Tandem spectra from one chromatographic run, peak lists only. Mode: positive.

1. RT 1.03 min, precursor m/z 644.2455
314.056 39
315.062 39
385.117 30
397.129 139
414.156 565
415.160 60
468.166 140
469.168 28
496.161 999
497.165 169
514.171 214
515.174 26
582.245 36
598.237 80
598.279 45
600.257 29
626.233 26
644.246 919

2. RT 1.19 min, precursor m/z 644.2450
314.056 27
315.063 58
357.213 26
385.117 30
397.130 122
414.156 415
415.159 72
468.166 116
496.161 999
497.164 111
514.171 181
515.176 25
580.230 30
598.238 76
598.280 30
600.258 25
626.233 26
644.246 843

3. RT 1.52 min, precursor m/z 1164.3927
110.060 38
123.044 26
128.071 35
146.081 203
224.092 39
250.107 29
268.118 67
286.128 748
287.132 30
322.068 24
348.083 25
366.095 55
384.105 999
385.109 76

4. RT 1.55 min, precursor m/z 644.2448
299.069 41
315.064 72
319.128 53
397.130 113
414.156 493
415.158 55
468.167 99
496.161 999
497.165 142
513.185 26
514.172 198
580.227 27
582.246 34
598.238 56
598.277 140
600.255 38
626.235 57
644.245 939

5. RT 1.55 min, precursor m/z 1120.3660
110.060 41
115.075 27
123.044 30
146.081 225
224.091 49
250.107 38
268.118 55
286.128 760
287.131 34
348.083 48
366.094 84
384.105 999
385.109 71

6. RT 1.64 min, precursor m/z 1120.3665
110.060 41
123.044 38
128.070 25
146.081 214
148.097 22
224.091 48
250.108 27
268.118 56
286.128 785
287.132 37
304.138 23
322.069 21
348.084 41
366.094 72
384.105 999
385.109 57

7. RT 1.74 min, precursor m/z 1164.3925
110.060 35
123.044 27
128.070 20
146.081 199
224.091 37
268.118 58
286.128 725
287.132 40
304.139 20
322.068 27
348.084 37
366.095 71
384.105 999
385.109 57

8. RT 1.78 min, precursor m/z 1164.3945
110.060 22
146.081 212
224.092 43
241.044 23
250.107 25
268.118 62
281.099 25
286.128 777
287.133 26
304.138 32
348.084 26
366.095 40
384.105 999
385.108 42
438.323 24
539.221 23
817.300 26
1004.477 24

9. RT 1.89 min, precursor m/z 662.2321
102.055 8
110.071 7
129.102 17
148.060 7
187.071 10
197.129 7
201.123 14
215.103 13
229.119 8
245.077 11
302.098 21
326.135 8
344.145 18
440.190 7
515.220 7
519.349 17
593.175 8
662.233 999

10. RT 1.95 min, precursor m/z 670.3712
625.313 999
626.316 200
652.270 22
654.266 252

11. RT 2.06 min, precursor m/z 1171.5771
200.092 239
201.123 62
301.139 25
318.202 21
319.234 160
400.208 59
518.318 999
519.321 97
571.230 45
654.266 115

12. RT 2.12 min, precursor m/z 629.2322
129.102 60
314.056 53
315.063 103
332.066 46
352.096 58
364.131 26
370.106 67
397.129 145
398.132 41
414.156 325
415.159 38
468.167 149
469.170 26
496.161 803
497.164 130
611.225 165
612.226 38
629.234 999

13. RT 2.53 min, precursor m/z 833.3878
137.046 808
187.144 279
190.053 563
215.139 547
229.155 265
261.076 373
262.079 253
279.086 328
288.082 214
314.207 261
371.120 688
387.151 330
389.130 491
456.209 293
484.204 999
502.214 919
583.272 428
601.283 559

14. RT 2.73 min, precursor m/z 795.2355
185.001 84
187.016 97
187.108 153
201.123 97
314.067 165
342.062 372
343.068 91
360.072 999
361.076 95
383.088 291
417.094 325
443.110 164
453.093 145
454.125 86
489.082 103
566.142 74
583.168 226
601.178 253

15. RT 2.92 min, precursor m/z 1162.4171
110.060 45
123.044 34
128.071 22
146.081 237
224.092 52
250.107 30
268.118 76
286.128 825
287.132 43
322.068 26
348.084 40
366.095 61
384.105 999
385.108 50

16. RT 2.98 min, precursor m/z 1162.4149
110.060 39
123.044 30
128.070 20
146.081 208
224.091 48
250.107 28
268.118 59
286.128 785
287.131 43
322.068 25
348.084 38
366.095 69
384.105 999
385.109 49
601.356 22

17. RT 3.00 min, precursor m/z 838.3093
110.060 48
123.044 49
128.070 22
129.102 22
146.081 291
201.123 26
224.091 62
235.119 29
250.108 43
268.118 90
286.128 949
287.132 67
322.068 35
348.083 49
366.095 64
384.105 999
385.108 84

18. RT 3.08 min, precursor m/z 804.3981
187.144 176
197.128 73
201.123 127
215.139 234
217.082 103
229.118 82
245.077 368
312.155 243
330.166 109
342.093 95
360.103 999
361.107 72
443.140 225
445.192 107
473.187 130
538.214 79
556.225 368
574.235 176

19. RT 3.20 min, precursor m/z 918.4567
130.050 43
147.076 129
199.144 66
201.124 45
227.102 49
244.129 999
245.129 79
314.171 64
330.129 357
378.130 48
383.193 40
391.198 293
411.187 61
429.198 494
477.197 79
528.266 172
531.245 65
576.265 85

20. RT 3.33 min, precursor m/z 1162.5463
187.071 341
201.087 424
229.118 418
245.077 360
258.108 783
298.103 601
316.113 600
326.134 564
344.145 436
369.140 955
387.151 602
455.177 467
512.198 341
601.247 356
641.241 526
712.277 458
730.288 999
843.369 401

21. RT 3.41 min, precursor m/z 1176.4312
110.060 49
123.044 31
128.070 23
146.081 225
224.092 53
250.107 32
268.118 80
286.128 837
287.131 54
322.068 27
348.083 37
366.095 60
384.105 999
385.108 50

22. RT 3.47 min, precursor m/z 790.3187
270.066 35
299.069 69
315.064 74
397.129 128
414.156 383
415.160 40
468.167 138
480.165 42
481.174 35
496.161 431
497.164 51
498.175 37
514.169 31
531.190 77
548.192 129
630.199 34
772.309 104
790.319 999

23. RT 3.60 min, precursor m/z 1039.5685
129.102 211
201.123 42
226.155 999
227.102 73
227.158 51
331.125 39
339.238 52
342.129 93
413.202 82
441.198 167
567.277 86
572.293 199
666.344 212
779.427 49
797.438 238
798.441 39
809.402 53
1039.567 281

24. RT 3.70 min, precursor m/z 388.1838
167.106 9
201.123 5
205.083 143
206.078 34
206.087 30
233.149 9
246.110 8
265.163 7
305.111 45
388.184 999

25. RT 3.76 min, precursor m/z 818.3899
120.081 24
130.086 29
201.123 28
243.134 24
245.077 31
405.210 110
423.221 60
505.226 248
506.230 30
588.300 163
604.259 32
653.327 30
671.338 118
703.290 55
769.360 68
786.364 999
787.367 262

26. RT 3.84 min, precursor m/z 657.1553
108.042 71
130.086 54
143.118 23
152.032 68
153.993 126
155.060 53
166.086 25
186.019 999
196.004 208
201.123 96
245.185 24
253.040 195
313.061 326
314.065 39
331.026 30
340.072 863
341.076 92
397.137 31

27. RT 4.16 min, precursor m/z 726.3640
186.091 48
228.138 112
256.133 41
273.159 49
379.142 33
385.143 25
397.153 95
414.155 76
467.207 25
484.234 164
538.244 41
566.239 175
567.242 33
584.249 26
608.324 29
708.350 156
709.351 41
726.361 999

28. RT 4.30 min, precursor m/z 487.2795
145.101 21
173.096 21
174.104 31
183.117 22
186.091 246
187.094 20
187.112 21
197.117 205
214.122 104
228.138 999
229.142 91
256.133 250
257.136 24
273.159 270
274.163 27

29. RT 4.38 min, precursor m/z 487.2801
117.070 50
173.096 21
174.104 34
183.117 24
186.091 257
187.112 26
197.117 214
198.121 23
203.118 21
214.122 107
228.138 999
229.142 106
256.133 242
257.137 22
273.159 271
274.163 27

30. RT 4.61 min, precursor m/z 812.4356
379.147 19
397.153 60
414.156 30
452.197 47
470.208 23
552.297 79
553.300 18
570.307 77
579.236 15
593.264 28
596.261 36
634.304 38
652.313 75
664.314 23
776.410 19
794.423 115
795.425 20
812.434 999

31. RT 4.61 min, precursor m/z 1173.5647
213.087 651
229.155 275
231.062 159
360.104 362
360.155 999
377.183 88
445.244 593
473.187 153
473.239 469
475.182 152
588.266 440
590.209 154
703.294 233
719.251 101
804.341 102
814.328 93
832.333 149
917.418 124

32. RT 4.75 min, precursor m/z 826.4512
228.138 27
379.143 34
397.153 83
414.156 45
466.212 80
566.312 158
567.318 28
579.237 33
596.262 38
620.324 46
648.317 136
649.320 47
650.334 32
666.329 47
790.427 110
808.438 999
809.442 279
826.449 758

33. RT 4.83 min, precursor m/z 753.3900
100.039 35
165.102 21
168.102 75
201.123 431
254.129 459
255.132 32
283.129 78
353.161 999
354.164 116
401.239 172
753.379 122

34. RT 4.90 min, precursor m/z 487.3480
102.091 30
123.041 23
137.057 24
161.128 47
165.102 50
183.112 24
201.123 999
202.126 56
209.078 74
243.134 217
245.222 23
327.228 334
328.231 36
357.152 21
408.190 27

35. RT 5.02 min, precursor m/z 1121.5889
272.070 31
290.080 246
330.166 24
375.169 194
385.154 31
403.164 999
404.167 63
415.255 25
443.250 36
516.248 645
517.252 61
599.286 118
617.296 179
714.311 197
715.310 23
732.324 153
827.396 41
845.406 92

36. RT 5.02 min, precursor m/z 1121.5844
272.070 26
290.080 267
330.166 25
375.169 236
385.155 31
403.164 999
404.168 79
443.250 46
516.248 634
517.252 54
599.286 116
617.297 135
714.310 148
715.312 27
732.323 161
733.323 26
799.400 27
845.407 78

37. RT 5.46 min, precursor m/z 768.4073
215.048 19
379.143 41
397.153 87
414.156 70
427.189 29
509.253 26
526.281 169
527.285 29
580.292 44
592.293 17
596.262 34
608.287 169
609.288 22
610.300 27
626.297 21
750.397 125
751.399 23
768.407 999

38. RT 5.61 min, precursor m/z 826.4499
215.047 26
272.044 19
290.054 16
298.084 24
379.142 43
397.154 98
414.157 42
566.264 24
566.311 27
584.324 87
596.261 40
614.271 31
666.330 92
684.340 33
790.428 52
808.437 231
809.437 61
826.449 999

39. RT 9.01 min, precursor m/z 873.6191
315.156 25
441.266 26
441.297 849
442.301 95
455.313 999
455.346 21
456.316 123
482.324 28
496.340 49

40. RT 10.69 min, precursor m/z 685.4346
120.966 134
123.042 125
137.057 61
164.008 227
181.083 66
195.099 41
209.078 72
220.904 26
235.131 28
237.109 42
267.120 66
302.007 25
309.167 27
523.473 179
545.453 187
629.980 26
643.429 74
685.435 999

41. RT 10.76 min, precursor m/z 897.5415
158.964 36
185.042 44
226.951 124
240.968 34
268.980 21
286.990 999
287.994 35
305.002 25
328.017 38
362.927 28
437.205 37
762.505 76
897.544 301

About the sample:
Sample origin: Streptomyces sp.
MS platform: Q Exactive
Preparation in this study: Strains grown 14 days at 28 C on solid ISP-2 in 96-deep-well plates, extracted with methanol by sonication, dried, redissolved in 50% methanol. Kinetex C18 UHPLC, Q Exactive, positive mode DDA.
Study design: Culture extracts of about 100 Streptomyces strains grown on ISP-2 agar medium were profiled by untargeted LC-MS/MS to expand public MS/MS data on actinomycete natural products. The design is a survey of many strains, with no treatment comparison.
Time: 14 days
Material: culture extract
Medium: ISP-2 agar
Method: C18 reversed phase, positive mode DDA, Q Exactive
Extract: methanol
Data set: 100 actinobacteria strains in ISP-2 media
